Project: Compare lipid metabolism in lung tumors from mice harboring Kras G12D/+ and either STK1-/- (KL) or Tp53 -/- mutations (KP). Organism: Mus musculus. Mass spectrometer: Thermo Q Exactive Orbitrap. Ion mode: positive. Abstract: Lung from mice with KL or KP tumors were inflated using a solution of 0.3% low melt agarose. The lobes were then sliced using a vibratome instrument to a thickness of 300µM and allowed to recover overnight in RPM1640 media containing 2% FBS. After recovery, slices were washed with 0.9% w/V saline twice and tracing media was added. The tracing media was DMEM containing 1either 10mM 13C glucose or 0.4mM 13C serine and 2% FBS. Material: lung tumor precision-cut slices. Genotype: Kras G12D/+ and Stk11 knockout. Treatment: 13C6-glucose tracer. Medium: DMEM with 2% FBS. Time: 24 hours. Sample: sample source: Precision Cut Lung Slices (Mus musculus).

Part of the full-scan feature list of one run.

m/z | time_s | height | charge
500.992 | 109 | 1.1e6 | -
400.889 | 109 | 8.9e5 | -
260.928 | 109 | 6.8e6 | 1
424.934 | 109 | 2.2e6 | -
482.893 | 109 | 1.6e6 | -
418.989 | 109 | 1.2e6 | -
458.848 | 109 | 9.5e5 | -
484.890 | 110 | 1.1e6 | -
564.896 | 110 | 9.8e5 | -
466.025 | 110 | 8.6e5 | -
362.095 | 110 | 8.7e6 | -
460.845 | 110 | 1.0e6 | -
506.937 | 111 | 2.0e6 | -
526.101 | 111 | 1.2e6 | 1
381.079 | 111 | 9.0e5 | -
426.931 | 111 | 8.1e5 | -
365.105 | 111 | 5.2e6 | -
395.116 | 111 | 1.2e6 | -
326.056 | 111 | 1.1e6 | -
598.014 | 112 | 1.9e6 | -
612.985 | 112 | 1.5e6 | -
276.902 | 112 | 8.9e5 | -
281.095 | 112 | 4.2e6 | -
340.072 | 112 | 1.4e6 | -
301.074 | 112 | 1.1e6 | -
670.943 | 112 | 8.2e5 | -
302.074 | 113 | 2.1e6 | 1
298.064 | 113 | 1.9e6 | -
530.982 | 113 | 3.3e6 | -
540.205 | 113 | 2.0e6 | 1
284.105 | 113 | 1.3e6 | -
305.084 | 113 | 1.2e6 | -
444.098 | 114 | 1.5e6 | 1
537.195 | 114 | 1.8e6 | -
378.069 | 114 | 1.6e6 | -
363.098 | 114 | 1.0e6 | 1
311.089 | 114 | 8.1e5 | -
300.946 | 116 | 8.4e5 | -
366.975 | 116 | 3.3e6 | -
297.069 | 117 | 2.3e6 | 1
448.978 | 117 | 4.8e6 | -
613.005 | 117 | 9.7e5 | 1
286.970 | 117 | 8.5e5 | -
285.975 | 117 | 8.4e5 | -
284.993 | 121 | 1.2e6 | -
456.966 | 121 | 8.5e5 | -
531.002 | 122 | 1.7e6 | -
292.960 | 123 | 1.7e6 | -
390.994 | 125 | 1.1e6 | -
538.969 | 126 | 8.6e5 | -
448.999 | 128 | 9.0e5 | -
592.333 | 153 | 8.4e5 | -
252.157 | 154 | 2.0e6 | -
268.131 | 155 | 1.0e6 | -
344.985 | 160 | 1.2e6 | -
606.349 | 235 | 1.9e6 | 1
288.155 | 237 | 2.1e6 | 1
282.147 | 237 | 1.9e6 | -
318.227 | 241 | 2.1e6 | 1
509.356 | 242 | 1.3e6 | -
618.349 | 246 | 1.5e6 | 1
704.422 | 251 | 1.0e6 | 1
647.301 | 252 | 9.3e5 | 1
603.338 | 253 | 2.0e6 | 1
641.293 | 253 | 9.1e5 | 1
581.293 | 253 | 1.2e6 | 1
662.386 | 253 | 8.6e5 | 1
576.338 | 254 | 1.8e6 | 1
439.230 | 254 | 8.4e5 | 1
636.359 | 254 | 1.2e6 | 1
583.309 | 255 | 2.7e6 | 1
578.354 | 256 | 2.3e6 | 1
561.327 | 256 | 1.7e6 | 1
265.189 | 259 | 8.6e5 | 1
299.162 | 260 | 9.2e5 | 1
718.438 | 261 | 2.4e6 | 1
353.232 | 261 | 8.8e5 | 1
375.214 | 262 | 2.0e6 | 1
317.211 | 262 | 1.5e6 | 1
335.222 | 262 | 1.4e6 | 1
318.191 | 263 | 8.2e5 | 1
590.354 | 265 | 5.8e6 | 1
634.380 | 265 | 4.3e6 | 1
595.309 | 265 | 3.5e6 | 1
639.335 | 265 | 2.8e6 | 1
597.324 | 266 | 6.6e6 | 1
592.369 | 266 | 6.5e6 | 1
575.343 | 266 | 4.4e6 | 1
280.188 | 268 | 1.2e6 | 1
253.141 | 269 | 1.2e6 | 1
646.380 | 270 | 9.6e5 | 1
642.385 | 270 | 8.3e5 | 1
500.322 | 272 | 1.3e6 | 1
606.349 | 272 | 1.1e6 | 1
648.395 | 273 | 8.0e6 | 1
653.351 | 273 | 4.4e6 | 1
268.188 | 273 | 2.5e6 | 1
631.369 | 273 | 8.2e5 | -
604.369 | 273 | 8.5e6 | 1
609.324 | 273 | 5.0e6 | 1
606.385 | 276 | 8.4e5 | 1
656.401 | 277 | 2.2e6 | 1
678.382 | 277 | 9.2e5 | 1
302.196 | 278 | 1.4e6 | 1
425.337 | 279 | 2.0e6 | 1
465.330 | 279 | 1.2e6 | 1
562.359 | 280 | 9.5e5 | 1
620.364 | 280 | 2.2e6 | 1
547.348 | 280 | 1.5e6 | 1
625.320 | 280 | 1.2e6 | 1
569.330 | 280 | 9.8e5 | 1
514.338 | 282 | 2.4e6 | 1
536.320 | 282 | 9.0e5 | 1
254.212 | 282 | 3.2e6 | 1
618.385 | 282 | 1.6e6 | 1
272.222 | 282 | 1.6e6 | 1
294.204 | 283 | 2.9e6 | 1
620.401 | 283 | 1.9e6 | 1
670.416 | 283 | 5.2e6 | 1
692.398 | 283 | 2.0e6 | 1
625.356 | 283 | 1.5e6 | 1
603.374 | 283 | 1.2e6 | -
378.212 | 285 | 1.8e6 | 1
574.359 | 286 | 9.4e5 | 1
639.335 | 286 | 8.9e5 | 1
439.353 | 287 | 5.1e6 | 1
479.346 | 287 | 2.6e6 | 1
634.380 | 287 | 1.9e6 | 1
541.337 | 287 | 9.5e5 | 1
576.374 | 287 | 1.7e6 | 1
581.330 | 288 | 8.7e5 | 1
362.217 | 289 | 1.4e6 | 1
676.427 | 289 | 8.3e5 | 1
632.401 | 289 | 1.9e6 | 1
346.259 | 289 | 1.2e6 | 1
637.356 | 289 | 8.3e5 | 1
271.227 | 289 | 8.3e5 | 1
684.432 | 290 | 6.9e6 | 1
706.414 | 290 | 2.6e6 | 1
452.249 | 293 | 1.1e6 | 1
312.217 | 294 | 1.4e6 | 1
588.374 | 294 | 1.2e6 | 1
493.361 | 295 | 4.9e6 | 1
530.428 | 295 | 1.4e6 | 1
270.206 | 296 | 4.5e6 | 1
250.178 | 296 | 1.4e6 | 1
343.188 | 298 | 4.8e6 | 1
516.209 | 298 | 4.5e6 | 1
642.421 | 298 | 1.2e6 | 1
698.448 | 298 | 1.2e6 | 1
260.222 | 300 | 1.2e6 | 1
311.269 | 301 | 8.7e5 | 1
387.180 | 303 | 7.3e6 | 1
404.207 | 303 | 1.6e6 | 1
409.162 | 303 | 1.1e6 | 1
378.212 | 304 | 7.6e6 | 1
712.463 | 304 | 1.7e6 | 1
656.437 | 304 | 1.8e6 | 1
383.168 | 304 | 8.6e5 | 1
310.235 | 309 | 8.5e5 | 1
326.233 | 310 | 2.7e6 | 1
306.204 | 311 | 2.2e6 | 1
469.364 | 312 | 9.6e5 | 1
325.285 | 313 | 4.1e6 | 1
263.201 | 313 | 2.6e6 | 1
303.193 | 313 | 1.1e6 | 1
327.008 | 313 | 1.9e6 | 1
313.237 | 313 | 1.1e6 | 1
400.306 | 315 | 1.2e6 | 1
576.375 | 315 | 1.1e6 | 1
258.206 | 315 | 9.6e5 | 1
684.432 | 320 | 8.9e5 | 1
274.238 | 321 | 8.2e6 | 1
337.105 | 323 | 8.8e5 | 1
271.227 | 324 | 9.7e5 | 1
285.242 | 325 | 9.3e5 | -
298.238 | 325 | 1.2e6 | 1
433.332 | 328 | 1.7e6 | 1
431.316 | 332 | 1.7e6 | 1
734.526 | 335 | 8.7e5 | 1
344.280 | 335 | 1.4e6 | 1
319.224 | 336 | 2.5e6 | 1
326.199 | 336 | 1.3e6 | 1
690.499 | 336 | 1.2e6 | 1
387.193 | 337 | 5.4e6 | 1
381.251 | 337 | 1.2e6 | 1
402.343 | 337 | 9.4e5 | 1
674.447 | 338 | 1.2e6 | 1
289.180 | 338 | 1.0e6 | 1
646.473 | 338 | 1.4e6 | 1
685.583 | 339 | 1.3e6 | 1
311.126 | 340 | 2.0e6 | 1
602.447 | 340 | 1.8e6 | 1
594.160 | 340 | 1.1e6 | 1
332.279 | 340 | 1.0e6 | 1
312.253 | 341 | 4.3e6 | 1
270.315 | 341 | 3.3e6 | 1
271.274 | 342 | 2.3e6 | 1
558.421 | 343 | 1.9e6 | 1
288.253 | 344 | 1.2e6 | 1
